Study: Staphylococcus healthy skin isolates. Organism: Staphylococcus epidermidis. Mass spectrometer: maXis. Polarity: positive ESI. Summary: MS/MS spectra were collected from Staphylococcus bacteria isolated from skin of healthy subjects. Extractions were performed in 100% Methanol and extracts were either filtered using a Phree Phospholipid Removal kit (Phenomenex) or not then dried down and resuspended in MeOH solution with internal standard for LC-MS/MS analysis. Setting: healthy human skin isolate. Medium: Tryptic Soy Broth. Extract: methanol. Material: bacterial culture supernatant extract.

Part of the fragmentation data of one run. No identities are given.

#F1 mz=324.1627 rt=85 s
intense (> 33 %): 229.1536 / 272.1358. moderate (8–33 %): 86.0956 / 116.0685 / 166.0662 / 183.1488 / 195.0791 / 200.1497 / 213.0874 / 230.1571 / 255.1115 / 273.1349 / 301.1610. faint (≤ 8 %): 110.0719 / 132.0979 / 167.0969 / 184.1523 / 185.0889 / 210.0811 / 227.1208 / 229.1159 / 244.1733 / 250.0978 / 255.0867 / 271.1352 / 279.0674 / 301.6729 / 312.1875.

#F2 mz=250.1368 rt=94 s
intense (> 33 %): 120.0808 / 156.0774 / 219.1481. moderate (8–33 %): 90.0531 / 98.0991 / 101.1041 / 104.0460 / 110.0482 / 110.0696 / 124.0480 / 132.0795 / 132.1001 / 148.0441 / 166.0667 / 186.0924 / 193.1303 / 208.0743 / 225.1246 / 226.1509 / 231.1245 / 235.1235 / 236.0748 / 236.1136 / 247.1372 / 250.1352. faint (≤ 8 %): 105.0739 / 129.0904 / 159.0748.

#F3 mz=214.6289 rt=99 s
intense (> 33 %): 84.0438 / 130.0515. moderate (8–33 %): 115.0881 / 147.0720 / 157.1342 / 166.1225 / 185.1242 / 199.1020 / 213.1213. faint (≤ 8 %): 101.0692 / 106.0427 / 121.9110 / 128.0988 / 129.0672 / 131.0475 / 132.0976 / 138.1270 / 148.0555 / 158.1417 / 167.0948 / 168.0943 / 183.1088 / 184.1516 / 185.0970 / 186.1292 / 198.1212 / 201.0889 / 211.1388.

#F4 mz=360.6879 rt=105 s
intense (> 33 %): 116.0713. moderate (8–33 %): 86.0987 / 110.0726 / 117.0749 / 129.1026 / 130.1009 / 166.0591 / 176.1201 / 199.1793 / 203.1049 / 209.0897 / 215.1420 / 221.1369 / 226.1179 / 227.1020 / 227.1763 / 228.1752 / 235.1226 / 242.1525 / 243.1466 / 244.1264 / 251.1455 / 253.1265 / 339.2082. faint (≤ 8 %): 216.1440 / 224.1696 / 247.1303 / 289.1631.

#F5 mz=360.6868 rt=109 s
intense (> 33 %): 110.0699 / 116.0698 / 199.1827 / 227.1746 / 360.6872. moderate (8–33 %): 129.1028 / 156.0775 / 176.1150 / 226.1205 / 235.1219 / 244.1259 / 247.1258 / 251.1476. faint (≤ 8 %): 130.0541 / 166.0621 / 189.1183 / 201.1129 / 215.1382 / 221.1432 / 223.1570 / 231.0954 / 233.1376 / 234.1268 / 253.1334 / 294.1409 / 337.1554 / 355.1559 / 358.2158.

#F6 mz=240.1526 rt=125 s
intense (> 33 %): 86.0987 / 110.0717 / 116.0677 / 160.1140 / 166.0540 / 235.1163. moderate (8–33 %): 111.0714 / 129.0980 / 132.1011 / 136.0218 / 166.1143 / 177.0596 / 178.1357 / 181.1065 / 183.1583 / 184.1097 / 185.1627 / 192.0281 / 193.0900 / 195.0152 / 197.1216 / 201.1141 / 214.0545 / 219.1135 / 223.1438 / 229.1539 / 230.1498 / 233.0684.

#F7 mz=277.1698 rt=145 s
intense (> 33 %): 86.0970 / 110.0725 / 119.0092 / 120.0786 / 136.0763 / 147.0723 / 169.1286 / 183.1413 / 211.1435 / 240.1691 / 244.1297 / 258.0751. moderate (8–33 %): 84.0447 / 112.0903 / 116.0511 / 158.0849 / 185.1572 / 197.1347 / 213.1221 / 221.0908 / 229.1571 / 235.1432 / 247.1385 / 255.1223 / 255.1878 / 256.1728 / 259.0965 / 275.1131.

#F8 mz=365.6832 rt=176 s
intense (> 33 %): 116.0720 / 167.0804 / 215.0866 / 229.1530 / 243.0792 / 244.1632. moderate (8–33 %): 85.0884 / 86.0992 / 121.0672 / 130.0898 / 168.0857 / 183.1471 / 199.1426 / 204.1656 / 217.1316 / 230.1613 / 243.1275 / 244.1048 / 245.1274 / 245.1693 / 246.1323 / 256.1419 / 263.1489 / 264.1385 / 286.1263 / 289.1308 / 309.1443 / 340.1314.

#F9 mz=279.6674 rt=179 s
intense (> 33 %): 120.0807 / 166.0857 / 199.1455. moderate (8–33 %): 171.1486 / 182.1159 / 197.1283 / 263.1367. faint (≤ 8 %): 86.0993 / 98.0568 / 116.0735 / 121.0844 / 126.0535 / 127.0592 / 167.0952 / 167.1180 / 168.1245 / 169.1348 / 172.1482 / 183.1335 / 195.1144 / 200.1506 / 264.1379 / 268.1979.

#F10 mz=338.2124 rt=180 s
intense (> 33 %): 116.0713. moderate (8–33 %): 110.0712 / 166.0603 / 220.1066 / 237.1344. faint (≤ 8 %): 86.0969 / 117.0742 / 183.1478 / 221.1094 / 221.1346 / 233.1423 / 237.0796 / 238.1376 / 251.1503 / 261.1336 / 280.1545 / 287.1896 / 305.2021.

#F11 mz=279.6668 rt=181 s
intense (> 33 %): 120.0807 / 166.0863. moderate (8–33 %): 103.0546 / 167.0895 / 167.1199 / 169.1280 / 171.1472 / 182.1181 / 183.1293 / 199.1425 / 200.1461 / 263.1395. faint (≤ 8 %): 86.0942 / 101.8946 / 110.0715 / 121.0904 / 137.0847 / 149.0660 / 172.1452 / 179.1130 / 180.1035 / 197.1184 / 201.1203 / 221.1239 / 237.1624 / 266.1765 / 267.1582 / 278.1458.

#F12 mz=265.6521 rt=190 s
intense (> 33 %): 86.0958 / 120.0771 / 127.0862 / 132.1007 / 155.0836. moderate (8–33 %): 111.1034 / 115.0898 / 116.0929 / 155.0698 / 183.1548 / 187.1223 / 199.1230 / 200.1116 / 217.1167 / 227.1141 / 228.1490 / 229.1413 / 229.1629 / 243.1546 / 246.1282 / 249.1168 / 252.1417 / 256.1283 / 256.1490 / 262.1606 / 264.1302. faint (≤ 8 %): 156.0979 / 245.1742.

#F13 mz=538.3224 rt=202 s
intense (> 33 %): 215.1379. moderate (8–33 %): 116.0714 / 120.0787 / 183.1181 / 183.1499 / 185.1588 / 186.1227 / 197.1271 / 200.1427 / 217.1346 / 229.1607 / 328.2199. faint (≤ 8 %): 169.1176 / 195.1150 / 211.1415 / 213.1586 / 216.1439 / 226.1159 / 231.1625 / 235.1444 / 256.1273 / 266.1552 / 277.1498 / 282.1669 / 294.1826 / 298.2171 / 310.1175 / 326.1953.

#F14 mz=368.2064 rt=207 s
intense (> 33 %): 116.0701 / 229.1567. moderate (8–33 %): 120.0773 / 152.0834 / 185.1651 / 213.1569 / 217.1361 / 218.1326 / 227.0668 / 244.1289 / 245.1309 / 263.1403 / 265.1676 / 293.1566. faint (≤ 8 %): 86.0984 / 117.0738 / 118.0310 / 166.0568 / 185.0740 / 215.1344 / 221.0874 / 230.1560 / 234.1903 / 238.1322 / 244.1575 / 247.1437 / 252.1770 / 262.1164.

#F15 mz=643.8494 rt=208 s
intense (> 33 %): 344.1798. moderate (8–33 %): 199.1087 / 211.1437 / 227.1018 / 245.1176 / 342.1807 / 345.1859 / 455.2652 / 583.3273. faint (≤ 8 %): 178.1338 / 183.1479 / 208.0718 / 215.1395 / 216.1210 / 228.1043 / 229.1194 / 229.1517 / 244.1270 / 279.1676 / 291.2162 / 307.1630 / 319.2134 / 326.1696 / 326.2079 / 343.1889 / 358.2147 / 427.2723 / 584.3199.

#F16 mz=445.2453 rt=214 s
intense (> 33 %): 136.0760 / 217.1336 / 229.1542 / 235.1442 / 263.1357 / 383.2259. moderate (8–33 %): 116.0676 / 173.1266 / 218.1371 / 230.1593 / 236.1459 / 245.1213 / 261.1291 / 264.1425 / 286.1714 / 302.1265 / 314.1819 / 360.1921 / 384.2376 / 399.1944. faint (≤ 8 %): 86.0987 / 120.0829 / 169.1352 / 240.1032 / 244.1254 / 245.0838 / 263.0738 / 365.2310.

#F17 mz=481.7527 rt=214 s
intense (> 33 %): 120.0826 / 223.1085 / 227.1008 / 229.1536 / 245.1280. moderate (8–33 %): 171.1193 / 173.1085 / 183.1478 / 185.1627 / 199.1063 / 215.1364 / 217.1314 / 224.1111 / 230.1389 / 244.1327 / 246.1373 / 247.1263 / 268.1622 / 326.1734 / 326.2060 / 374.1736 / 415.2355 / 471.2263. faint (≤ 8 %): 171.0988 / 183.1167 / 228.1107 / 388.2257 / 394.1671.

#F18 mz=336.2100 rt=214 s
intense (> 33 %): 120.0816 / 132.1025 / 167.1205 / 171.1441 / 279.1798. moderate (8–33 %): 86.0980 / 103.0565 / 118.0907 / 120.0526 / 126.0579 / 130.0728 / 133.1044 / 158.0975 / 172.1449 / 186.0718 / 195.1149 / 196.1181 / 199.1449 / 200.1503 / 212.1489 / 217.1247 / 231.1153 / 244.1362 / 263.1401 / 274.1244 / 296.1997 / 314.1850 / 324.1844.

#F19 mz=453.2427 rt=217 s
intense (> 33 %): 166.0871 / 199.1103 / 215.1384 / 217.1304 / 227.1003 / 228.1055 / 229.1555 / 239.1769 / 245.1279. moderate (8–33 %): 102.0499 / 116.0674 / 120.0641 / 120.0785 / 154.1441 / 155.1634 / 167.0818 / 171.1147 / 181.0959 / 195.1503 / 215.0651 / 216.1436 / 225.0695 / 226.0724 / 244.1315 / 265.1557 / 340.2218 / 344.1827 / 350.2164.

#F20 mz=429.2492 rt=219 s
intense (> 33 %): 116.0705 / 183.1499 / 215.1366 / 227.1575 / 229.1516 / 244.1293 / 296.1001 / 298.1792 / 324.0957 / 429.2475. moderate (8–33 %): 110.0735 / 120.0664 / 159.0791 / 170.0581 / 172.0948 / 211.0901 / 211.1359 / 251.1266 / 278.0965 / 291.1396 / 298.1256 / 299.1640 / 316.1645 / 338.2088 / 354.1924 / 357.1472 / 384.2504 / 427.2464.

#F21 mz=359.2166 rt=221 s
intense (> 33 %): 166.0606 / 229.1531. moderate (8–33 %): 116.0705 / 133.0599 / 229.1224 / 230.0942 / 231.1497 / 236.1332 / 249.1679 / 279.1420 / 296.2482 / 325.1173. faint (≤ 8 %): 86.0993 / 93.0564 / 128.0702 / 163.0754 / 209.0960 / 212.0658 / 230.0400 / 234.1245 / 239.1372 / 239.2394 / 251.1178 / 277.1443 / 278.1390 / 281.0935 / 312.1108 / 345.1560.

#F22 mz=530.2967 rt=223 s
intense (> 33 %): 229.1536. moderate (8–33 %): 116.0723 / 199.1464 / 215.1344 / 230.1554 / 245.1194 / 284.1353 / 302.1575 / 530.2989. faint (≤ 8 %): 110.0694 / 118.0936 / 133.0906 / 136.0779 / 155.0835 / 183.1482 / 200.0392 / 211.1433 / 217.1273 / 226.1596 / 229.1182 / 230.1363 / 244.1276 / 273.1192 / 295.1911 / 329.2211 / 342.1793 / 350.2161 / 385.1921.

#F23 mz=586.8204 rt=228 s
intense (> 33 %): 229.1525 / 245.1146. moderate (8–33 %): 116.0702 / 143.1188 / 169.1231 / 183.1425 / 184.1458 / 195.1123 / 211.1435 / 215.1372 / 217.1324 / 219.1437 / 227.1033 / 230.1147 / 231.1232 / 239.1352 / 244.1281 / 259.1197 / 274.1701 / 324.1113 / 326.2085 / 344.1877 / 358.1576 / 360.1842 / 365.6767 / 370.1652 / 472.2959 / 508.3455.

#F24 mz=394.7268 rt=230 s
intense (> 33 %): 229.1547. moderate (8–33 %): 88.0163 / 116.0716 / 160.0877 / 170.0572 / 175.1218 / 190.1230 / 195.1398 / 199.1779 / 211.1183 / 227.1030 / 230.1381 / 235.0874 / 235.1433 / 254.2283 / 258.1505 / 263.1637 / 264.1167 / 268.1292 / 279.1310 / 292.1071 / 310.1866 / 316.1736 / 326.2155 / 329.6710 / 340.0634 / 344.1356 / 374.1532.

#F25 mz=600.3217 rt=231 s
intense (> 33 %): 116.0701 / 229.1507 / 245.1156 / 360.1896 / 600.3207. moderate (8–33 %): 195.1093 / 197.1115 / 211.1402 / 212.1042 / 213.1580 / 225.0846 / 230.1053 / 241.1514 / 243.1719 / 245.1421 / 247.1200 / 263.1341 / 279.1724 / 283.1050 / 326.1743 / 326.2052 / 342.1811 / 365.2165 / 380.1601 / 469.2370 / 473.2762 / 485.2459 / 598.3211.

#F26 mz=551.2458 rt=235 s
intense (> 33 %): 229.1528 / 230.0931 / 230.1157 / 245.1092 / 326.2099 / 337.2230 / 551.2529. moderate (8–33 %): 98.0526 / 116.0700 / 118.0897 / 155.0664 / 183.1447 / 185.1631 / 197.0827 / 199.1108 / 213.1157 / 229.1048 / 234.1251 / 244.1291 / 246.1072 / 247.1476 / 258.0942 / 263.1375 / 265.1495 / 286.1679 / 306.1381 / 374.1619 / 396.2528.

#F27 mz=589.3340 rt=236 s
intense (> 33 %): 184.0764 / 229.1499 / 326.2033 / 327.2142. moderate (8–33 %): 116.0709 / 195.1093 / 199.1825 / 216.1568 / 220.1000 / 236.1416 / 244.1250 / 245.1058 / 252.1307 / 264.1155 / 264.1399 / 279.1347 / 319.1400 / 326.1479 / 347.1435 / 350.1853 / 360.1780 / 361.1883 / 417.7012 / 422.1823 / 473.2589 / 539.2874 / 543.6891 / 587.3188.

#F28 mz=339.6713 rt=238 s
intense (> 33 %): 116.0714 / 258.0555 / 325.1398. moderate (8–33 %): 84.9243 / 87.0991 / 176.1272 / 183.0818 / 183.1518 / 189.0559 / 203.1215 / 211.1184 / 212.0512 / 212.1195 / 230.0739 / 231.1221 / 240.0555 / 255.1058 / 257.0814 / 259.0883 / 269.0816 / 280.1513 / 281.1363 / 283.1667 / 308.1504 / 314.1347 / 325.0939 / 326.1329 / 326.1570.

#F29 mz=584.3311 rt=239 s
intense (> 33 %): 213.1612 / 227.1026 / 229.1550 / 241.1594 / 263.1388 / 326.2083 / 342.1812 / 344.1784 / 360.1929 / 584.3386. moderate (8–33 %): 116.0735 / 155.0779 / 167.1209 / 197.1278 / 199.1109 / 214.1510 / 215.1385 / 217.1334 / 229.1100 / 231.1210 / 242.1522 / 259.1274 / 263.1112 / 269.1877 / 286.1737 / 346.1876 / 455.2527 / 469.2488.

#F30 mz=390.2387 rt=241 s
intense (> 33 %): 188.1429 / 231.1525 / 245.1600 / 273.1530 / 277.1584 / 390.2438. moderate (8–33 %): 141.0162 / 158.0950 / 171.1103 / 174.1078 / 200.0743 / 201.1114 / 207.1102 / 228.1020 / 229.1469 / 244.1392 / 278.1490 / 315.1426 / 340.1629 / 370.2724 / 372.2778. faint (≤ 8 %): 105.0667 / 120.0718 / 271.2042 / 308.1600 / 330.1348 / 385.2584.

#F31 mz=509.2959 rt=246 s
intense (> 33 %): 229.1544 / 281.1490 / 394.2292. moderate (8–33 %): 116.0683 / 183.1521 / 230.1324 / 245.1159 / 245.1390 / 255.1207 / 282.1553 / 283.1053 / 326.2141 / 366.2384 / 395.2404 / 490.2501 / 509.2939. faint (≤ 8 %): 86.0974 / 105.0696 / 150.0865 / 185.0966 / 207.0645 / 209.0977 / 274.1712 / 286.1753 / 296.1218 / 326.1595 / 335.1510 / 490.1199.

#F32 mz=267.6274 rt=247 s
intense (> 33 %): 110.0749 / 167.0611 / 185.0649. moderate (8–33 %): 90.0576 / 111.0752 / 166.0536 / 181.1135 / 186.0746 / 209.0696 / 209.1019 / 213.0717 / 221.1362 / 223.1249 / 223.1468 / 234.1301 / 237.0206 / 254.1195 / 262.1317. faint (≤ 8 %): 148.8431 / 221.1069.

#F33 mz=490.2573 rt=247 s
intense (> 33 %): 229.1532. moderate (8–33 %): 116.0728 / 132.1064 / 185.0739 / 212.1438 / 229.1165 / 230.1582 / 325.1264 / 488.1855. faint (≤ 8 %): 91.0541 / 106.0503 / 132.0908 / 184.1516 / 185.1535 / 215.1318 / 219.0804 / 225.1198 / 231.1674 / 235.1333 / 261.1233 / 265.1225 / 266.1633 / 297.2018 / 305.1303 / 309.0813 / 345.1888 / 409.2747 / 474.2746.

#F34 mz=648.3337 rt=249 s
intense (> 33 %): 229.1560 / 244.1317 / 295.1148 / 420.1929 / 505.2484. moderate (8–33 %): 116.0734 / 197.1281 / 211.1342 / 227.1103 / 230.1037 / 230.1477 / 251.1442 / 257.0419 / 261.1656 / 264.1186 / 266.0846 / 296.1150 / 314.2058 / 348.2159 / 365.1814 / 377.2140 / 409.2809 / 438.1828 / 439.1674 / 473.2888 / 551.2629 / 552.2635 / 646.3760.

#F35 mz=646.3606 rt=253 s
intense (> 33 %): 263.1425 / 360.1903 / 646.3643. moderate (8–33 %): 116.0739 / 229.1506 / 230.1117 / 259.1856 / 264.1551 / 287.1736 / 320.1884 / 361.1996 / 527.2964. faint (≤ 8 %): 115.0893 / 120.0638 / 207.0029 / 245.1310 / 248.0676 / 263.1151 / 285.1569 / 324.1260 / 358.1413 / 362.2065 / 383.2342 / 391.1164 / 399.1516 / 628.2861 / 644.0283 / 644.2903.

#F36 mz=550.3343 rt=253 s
intense (> 33 %): 229.1538 / 260.1969 / 274.0866 / 359.1673 / 387.1703. moderate (8–33 %): 86.0927 / 114.0539 / 147.0824 / 175.0335 / 183.1138 / 199.1824 / 213.1243 / 227.1096 / 230.0894 / 230.1148 / 252.1310 / 265.1543 / 266.1235 / 326.1969 / 329.1576 / 341.1825 / 341.2193 / 373.2840 / 500.2553 / 539.3959 / 541.3240 / 543.3986 / 548.2521.

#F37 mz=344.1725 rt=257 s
intense (> 33 %): 327.2033 / 344.1745. moderate (8–33 %): 86.0969 / 132.0977 / 158.0688 / 161.0706 / 186.1452 / 187.1030 / 211.1432 / 212.1118 / 214.1340 / 220.0712 / 229.1505 / 230.1084 / 234.1337 / 244.1011 / 244.1361 / 248.0604 / 248.0835 / 249.0962 / 249.1331 / 251.1564 / 263.1555 / 263.1919 / 298.1785 / 333.1704 / 334.1844 / 335.9872.

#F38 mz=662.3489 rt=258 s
intense (> 33 %): 229.1551 / 230.1703 / 406.2094 / 660.3481. moderate (8–33 %): 111.0741 / 197.1268 / 215.1420 / 224.1073 / 227.1796 / 228.1385 / 235.1130 / 243.1441 / 247.1162 / 248.1146 / 256.0825 / 284.1465 / 291.1621 / 326.2110 / 344.1847 / 348.2097 / 360.1787 / 366.2284 / 376.2582 / 512.6770 / 581.3398 / 628.3301 / 645.2958 / 649.2076.

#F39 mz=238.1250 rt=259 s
intense (> 33 %): 238.1228. moderate (8–33 %): 84.0886 / 95.0739 / 105.0400 / 179.1055 / 180.1008 / 221.1604. faint (≤ 8 %): 211.9411.

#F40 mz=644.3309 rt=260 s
intense (> 33 %): 229.1543. moderate (8–33 %): 230.1126 / 245.1063 / 255.1113 / 257.1475 / 283.1086 / 340.1924 / 388.1844 / 416.1836 / 644.3283. faint (≤ 8 %): 116.0748 / 193.1298 / 229.0449 / 230.1542 / 256.1166 / 285.1487 / 293.1038 / 296.1686 / 344.0790 / 360.1848 / 365.1834 / 373.1587 / 381.1308 / 381.1608 / 416.1485 / 493.2485 / 494.2436 / 624.3113.

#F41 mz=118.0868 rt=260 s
intense (> 33 %): 118.0888.

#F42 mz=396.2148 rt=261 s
intense (> 33 %): 229.1497 / 258.0544 / 325.1419. moderate (8–33 %): 97.0822 / 113.0541 / 184.1572 / 230.1529 / 239.9985 / 261.0798 / 304.1389 / 326.1201 / 353.1141 / 353.1348 / 354.1383. faint (≤ 8 %): 187.1075 / 211.1439 / 213.0706 / 227.0873 / 233.0773 / 237.1358 / 241.0632 / 274.1112 / 285.0529 / 312.1796 / 329.1808 / 348.6659 / 355.1993 / 367.2538.

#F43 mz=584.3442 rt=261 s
intense (> 33 %): 116.0684 / 215.1402 / 229.1137 / 229.1625 / 230.1071 / 243.1547 / 370.2187 / 584.3452. moderate (8–33 %): 132.1057 / 183.1561 / 199.1047 / 211.1772 / 216.1391 / 231.1604 / 236.1045 / 243.1768 / 245.1086 / 264.1355 / 277.1217 / 283.0534 / 288.1491 / 325.2156 / 326.2148 / 342.2288 / 376.0869 / 437.2689 / 542.3448 / 567.3499.

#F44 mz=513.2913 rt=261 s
intense (> 33 %): 199.1455 / 229.1552 / 245.1107. moderate (8–33 %): 92.0466 / 124.1154 / 171.1473 / 172.1502 / 201.0884 / 209.0925 / 229.0220 / 255.1029 / 264.1403 / 267.0765 / 268.1569 / 273.0594 / 278.0870 / 289.1289 / 296.1146 / 305.0737 / 308.0983 / 355.1585 / 364.1869 / 389.2177 / 402.1479 / 428.2852 / 473.2633 / 486.2716 / 502.2847.

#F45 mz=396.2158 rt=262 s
intense (> 33 %): 229.1560 / 325.1384. moderate (8–33 %): 86.1003 / 104.0559 / 116.0706 / 130.0725 / 139.0653 / 147.0754 / 148.0661 / 158.0669 / 167.0290 / 183.1423 / 211.0855 / 232.1220 / 235.1377 / 249.0950 / 257.0799 / 258.0500 / 266.1209 / 307.1140 / 323.1867 / 326.1521 / 351.2008 / 353.1386 / 356.2046 / 375.0720 / 376.2024 / 394.1733.

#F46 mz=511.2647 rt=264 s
intense (> 33 %): 245.0808 / 245.1150. moderate (8–33 %): 116.0683 / 120.0609 / 199.1119 / 199.1443 / 207.0312 / 213.1302 / 217.1235 / 228.1132 / 238.1018 / 240.0598 / 255.1281 / 269.0480 / 269.1326 / 273.1104 / 273.1473 / 279.1292 / 281.1479 / 301.1189 / 319.1606 / 368.0393 / 380.0829 / 397.2024 / 398.1785 / 435.2255 / 440.2184 / 455.2596.

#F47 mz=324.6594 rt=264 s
intense (> 33 %): 183.1471 / 185.0700 / 206.0595 / 213.0665 / 244.1281 / 273.1341. moderate (8–33 %): 86.0961 / 107.0887 / 153.1236 / 155.1866 / 167.0650 / 174.0512 / 186.1049 / 188.0447 / 207.0518 / 211.1448 / 213.1537 / 229.1492 / 230.0507 / 231.1157 / 279.1989 / 280.1375 / 285.2680 / 289.1475 / 297.0946 / 301.1067 / 305.1636 / 310.2155.

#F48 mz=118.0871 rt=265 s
intense (> 33 %): 118.0861. moderate (8–33 %): 92.0517.

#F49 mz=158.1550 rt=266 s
intense (> 33 %): 158.1546. moderate (8–33 %): 102.0928.

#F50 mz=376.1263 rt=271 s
intense (> 33 %): 185.0686 / 330.1182 / 331.1237 / 376.1310. moderate (8–33 %): 83.9397 / 133.0647 / 167.0550 / 168.0549 / 186.0700 / 212.0833 / 213.0739 / 213.1897 / 216.1275 / 255.1496 / 261.2144 / 263.1391 / 265.1242 / 271.1865 / 274.1388 / 279.1478 / 292.1388 / 312.1144 / 314.1548 / 325.1823 / 335.0558 / 342.1795 / 359.2653. faint (≤ 8 %): 312.9951.

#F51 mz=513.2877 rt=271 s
intense (> 33 %): 199.1479 / 245.1125. moderate (8–33 %): 116.0688 / 120.0824 / 170.1092 / 185.1648 / 186.0501 / 200.1401 / 206.1073 / 209.0866 / 213.1271 / 215.1367 / 218.0943 / 227.1185 / 229.1459 / 230.1593 / 233.1652 / 245.0728 / 247.1061 / 256.1530 / 258.1447 / 295.1612 / 365.1928 / 375.2389 / 383.1804 / 427.2690 / 430.2446 / 456.2692.
